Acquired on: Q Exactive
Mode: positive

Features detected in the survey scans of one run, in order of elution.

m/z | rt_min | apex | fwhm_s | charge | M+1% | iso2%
754.569 | 1.57 | 3.6e5 | 30 | 1 | 45 | -
87.398 | 1.57 | 3.1e5 | 21 | - | - | -
776.579 | 1.57 | 3.0e5 | 9 | 1 | 36 | -
354.336 | 1.57 | 2.6e5 | 20 | - | - | -
209.154 | 1.57 | 2.5e5 | 23 | - | - | -
760.655 | 1.57 | 2.3e5 | 15 | - | - | -
208.170 | 1.57 | 2.2e5 | 27 | - | - | -
279.159 | 1.57 | 2.1e5 | 17 | - | - | -
820.582 | 1.57 | 2.0e5 | 14 | 1 | 62 | -
675.675 | 1.57 | 1.9e5 | 12 | - | - | -
84.619 | 1.57 | 1.9e5 | 30 | - | - | -
81.392 | 1.57 | 1.8e5 | 24 | - | - | -
173.133 | 1.57 | 1.7e5 | 15 | - | - | -
89.840 | 1.57 | 1.7e5 | 24 | - | - | -
87.509 | 1.57 | 1.6e5 | 26 | - | - | -
312.326 | 1.57 | 1.5e5 | 8 | - | - | -
449.337 | 1.57 | 1.4e5 | 20 | - | - | -
722.510 | 1.57 | 1.4e5 | 24 | - | - | -
223.064 | 1.57 | 1.4e5 | 12 | - | - | -
86.950 | 1.57 | 1.3e5 | 20 | - | - | -
740.556 | 1.57 | 1.3e5 | 18 | - | - | -
92.620 | 1.57 | 1.3e5 | 14 | - | - | -
81.618 | 1.57 | 1.3e5 | 20 | - | - | -
369.351 | 1.57 | 1.3e5 | 20 | - | - | -
692.522 | 1.57 | 1.2e5 | 24 | - | - | -
190.050 | 1.57 | 1.1e5 | 33 | - | - | -
193.159 | 1.57 | 1.1e5 | 62 | - | - | -
438.378 | 1.57 | 1.1e5 | 29 | - | - | -
703.214 | 1.57 | 1.0e5 | 9 | - | - | -
850.666 | 1.57 | 1.0e5 | 6 | - | - | -
81.504 | 1.57 | 9.8e4 | 29 | - | - | -
81.617 | 1.57 | 9.5e4 | 20 | - | - | -
818.569 | 1.57 | 9.4e4 | 14 | - | - | -
90.176 | 1.57 | 9.0e4 | 21 | - | - | -
785.649 | 1.57 | 9.0e4 | 15 | - | - | -
90.401 | 1.57 | 8.8e4 | 14 | - | - | -
123.100 | 1.57 | 8.7e4 | 85 | - | - | -
727.545 | 1.57 | 8.6e4 | 15 | - | - | -
85.846 | 1.57 | 7.6e4 | 8 | - | - | -
336.326 | 1.59 | 3.7e5 | 14 | 1 | 19 | -
466.175 | 1.59 | 2.4e5 | 15 | - | - | -
184.069 | 1.59 | 1.9e5 | 24 | - | - | -
329.005 | 1.59 | 1.8e5 | 18 | - | - | -
392.254 | 1.59 | 1.4e5 | 15 | - | - | -
412.390 | 1.59 | 1.3e5 | 17 | - | - | -
191.143 | 1.59 | 1.3e5 | 12 | - | - | -
457.304 | 1.59 | 1.2e5 | 18 | - | - | -
368.316 | 1.59 | 1.2e5 | 23 | - | - | -
529.433 | 1.59 | 7.3e4 | 18 | - | - | -
362.758 | 1.62 | 3.8e5 | 14 | 2 | 28 | -
702.564 | 1.62 | 3.4e5 | 24 | - | - | -
300.199 | 1.62 | 2.2e5 | 12 | - | - | -
730.572 | 1.62 | 2.1e5 | 48 | - | - | -
327.008 | 1.62 | 1.7e5 | 18 | - | - | -
211.169 | 1.62 | 1.5e5 | 35 | - | - | -
84.283 | 1.62 | 1.5e5 | 24 | - | - | -
743.542 | 1.62 | 1.4e5 | 17 | - | - | -
600.469 | 1.62 | 1.4e5 | 20 | - | - | -
85.394 | 1.62 | 1.3e5 | 9 | - | - | -
437.374 | 1.62 | 1.1e5 | 17 | - | - | -
779.540 | 1.62 | 1.1e5 | 23 | - | - | -
729.590 | 1.62 | 1.1e5 | 21 | - | - | -
406.785 | 1.62 | 1.0e5 | 14 | - | - | -
415.211 | 1.62 | 9.9e4 | 56 | - | - | -
644.493 | 1.62 | 9.9e4 | 20 | - | - | -
409.281 | 1.62 | 9.8e4 | 11 | - | - | -
482.405 | 1.62 | 8.9e4 | 18 | - | - | -
350.305 | 1.62 | 8.6e4 | 11 | - | - | -
389.111 | 1.62 | 8.1e4 | 9 | - | - | -
386.326 | 1.62 | 7.2e4 | 11 | - | - | -
78.174 | 1.64 | 3.4e5 | 21 | - | - | -
460.203 | 1.64 | 1.5e5 | 11 | - | - | -
78.285 | 1.64 | 1.3e5 | 21 | - | - | -
381.334 | 1.64 | 1.2e5 | 15 | - | - | -
891.665 | 1.64 | 6.9e4 | 14 | - | - | -
453.368 | 1.67 | 3.0e5 | 18 | 1 | 34 | -
530.288 | 1.67 | 1.5e5 | 15 | - | - | -
378.265 | 1.67 | 1.4e5 | 17 | - | - | -
101.060 | 1.67 | 1.3e5 | 26 | - | - | -
275.112 | 1.67 | 1.1e5 | 15 | - | - | -
410.374 | 1.67 | 1.1e5 | 14 | - | - | -
227.212 | 1.67 | 1.1e5 | 29 | - | - | -
650.439 | 1.67 | 1.0e5 | 17 | - | - | -
433.331 | 1.67 | 9.4e4 | 26 | - | - | -
717.590 | 1.67 | 9.3e4 | 24 | - | - | -
208.154 | 1.67 | 8.9e4 | 18 | - | - | -
818.639 | 1.67 | 7.6e4 | 21 | - | - | -
155.107 | 1.67 | 7.3e4 | 91 | - | - | -
125.090 | 1.67 | 7.3e4 | 61 | - | - | -
675.542 | 1.69 | 4.3e5 | 24 | 1 | 43 | -
814.685 | 1.69 | 2.4e5 | 58 | - | - | -
811.667 | 1.69 | 2.4e5 | 27 | - | - | -
280.136 | 1.69 | 2.2e5 | 53 | - | - | -
485.359 | 1.69 | 2.0e5 | 17 | - | - | -
731.605 | 1.69 | 1.9e5 | 29 | - | - | -
689.558 | 1.69 | 1.9e5 | 23 | - | - | -
163.075 | 1.69 | 1.9e5 | 20 | - | - | -
776.608 | 1.69 | 1.7e5 | 18 | - | - | -
387.193 | 1.69 | 1.5e5 | 14 | - | - | -
432.238 | 1.69 | 1.2e5 | 41 | - | - | -
